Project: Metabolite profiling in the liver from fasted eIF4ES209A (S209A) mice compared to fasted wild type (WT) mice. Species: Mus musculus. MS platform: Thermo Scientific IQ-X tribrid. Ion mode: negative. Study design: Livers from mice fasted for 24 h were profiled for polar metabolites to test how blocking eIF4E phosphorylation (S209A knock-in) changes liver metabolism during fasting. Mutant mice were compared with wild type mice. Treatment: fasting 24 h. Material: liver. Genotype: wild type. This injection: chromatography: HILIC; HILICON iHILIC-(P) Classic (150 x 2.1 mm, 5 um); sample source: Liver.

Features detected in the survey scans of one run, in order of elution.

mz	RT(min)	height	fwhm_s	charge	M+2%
408.145	7.36	2.3e4	7	-	-
101.027	7.36	2.2e4	9	-	-
127.077	7.36	2.2e4	10	-	-
305.065	7.36	1.6e4	7	-	-
183.016	7.36	1.4e4	10	-	-
503.173	7.36	1.3e4	7	-	-
158.046	7.38	1.9e5	7	1	-
328.117	7.38	1.3e5	7	1	-
167.046	7.38	1.2e5	7	1	-
150.023	7.38	1.2e5	9	1	-
536.203	7.38	9.9e4	6	1	-
686.258	7.38	7.3e4	7	1	16
310.126	7.38	6.8e4	6	-	-
293.099	7.38	6.5e4	10	-	-
180.088	7.38	6.0e4	7	-	-
383.151	7.38	5.0e4	9	-	-
126.017	7.38	4.2e4	10	-	-
339.023	7.38	3.8e4	7	-	-
126.015	7.38	3.8e4	10	-	-
129.056	7.38	3.7e4	15	-	-
93.046	7.38	3.3e4	10	-	-
137.036	7.38	3.1e4	15	-	-
765.292	7.38	2.8e4	6	-	-
155.059	7.38	2.6e4	9	-	-
839.288	7.38	2.3e4	7	-	-
143.083	7.38	2.1e4	9	-	-
615.237	7.38	1.9e4	6	-	-
170.046	7.38	1.8e4	7	-	-
110.072	7.38	1.6e4	9	-	-
263.125	7.38	1.5e4	7	-	-
334.126	7.38	1.4e4	7	-	-
714.273	7.40	1.1e5	7	1	-
564.218	7.40	1.0e5	6	1	-
742.287	7.40	9.8e4	7	-	-
426.111	7.40	8.2e4	7	-	-
122.546	7.40	6.9e4	7	-	-
345.143	7.40	5.6e4	9	-	-
616.253	7.40	4.2e4	6	-	-
610.199	7.40	3.7e4	9	-	-
793.306	7.40	3.6e4	6	-	-
141.013	7.40	2.0e4	10	-	-
113.061	7.40	1.9e4	10	-	-
359.151	7.40	1.8e4	6	-	-
527.168	7.40	1.8e4	6	-	-
78.959	7.43	1.9e5	9	-	-
428.109	7.43	1.8e5	6	1	-
232.083	7.43	1.7e5	6	1	-
411.165	7.43	1.3e5	7	1	-
226.049	7.43	1.1e5	9	1	-
125.001	7.43	8.3e4	9	-	-
365.052	7.43	6.7e4	16	-	-
316.116	7.43	6.0e4	12	1	-
152.996	7.43	4.6e4	10	-	-
442.125	7.43	3.5e4	6	-	-
175.061	7.43	2.2e4	19	-	-
292.072	7.43	1.9e4	7	-	-
103.999	7.43	1.8e4	23	-	-
465.166	7.43	1.7e4	7	-	-
241.072	7.43	1.5e4	10	-	-
167.012	7.43	1.4e4	6	-	-
139.034	7.43	1.3e4	12	-	-
361.092	7.43	1.3e4	7	-	-
772.252	7.45	6.6e4	6	1	-
337.078	7.45	6.4e4	9	-	-
181.029	7.45	5.8e4	9	-	-
91.030	7.45	4.5e4	16	-	-
493.181	7.45	4.4e4	6	-	-
367.047	7.45	2.3e4	13	-	-
744.238	7.45	1.8e4	10	-	-
230.020	7.45	1.6e4	7	-	-
192.988	7.45	1.6e4	6	-	-
515.149	7.48	2.0e5	7	1	7
365.115	7.48	7.2e4	7	-	-
594.182	7.48	5.7e4	7	-	-
668.178	7.48	2.6e4	6	-	-
305.099	7.48	2.0e4	6	-	-
249.055	7.50	2.2e5	9	1	-
830.231	7.50	1.7e5	6	1	20
802.217	7.50	9.9e4	6	1	-
234.026	7.50	8.0e4	10	-	-
259.057	7.50	7.8e4	9	-	-
100.532	7.50	3.9e4	10	-	-
110.008	7.50	3.1e4	9	-	-
192.088	7.50	2.4e4	10	-	-
302.055	7.53	2.2e5	10	1	-
244.083	7.53	1.8e5	7	-	-
411.075	7.53	1.4e5	7	-	-
266.088	7.53	1.1e5	9	-	-
130.087	7.53	1.1e5	62	-	-
119.976	7.53	9.3e4	10	-	-
698.143	7.53	7.4e4	7	1	-
295.060	7.53	7.0e4	7	-	-
595.110	7.53	4.0e4	7	-	-
178.072	7.53	3.1e4	20	-	-
287.341	7.53	3.0e4	10	-	-
284.787	7.53	3.0e4	10	-	-
184.062	7.53	2.9e4	13	-	-
163.061	7.53	2.6e4	28	-	-
882.176	7.53	2.3e4	6	-	-
253.050	7.53	2.3e4	9	-	-
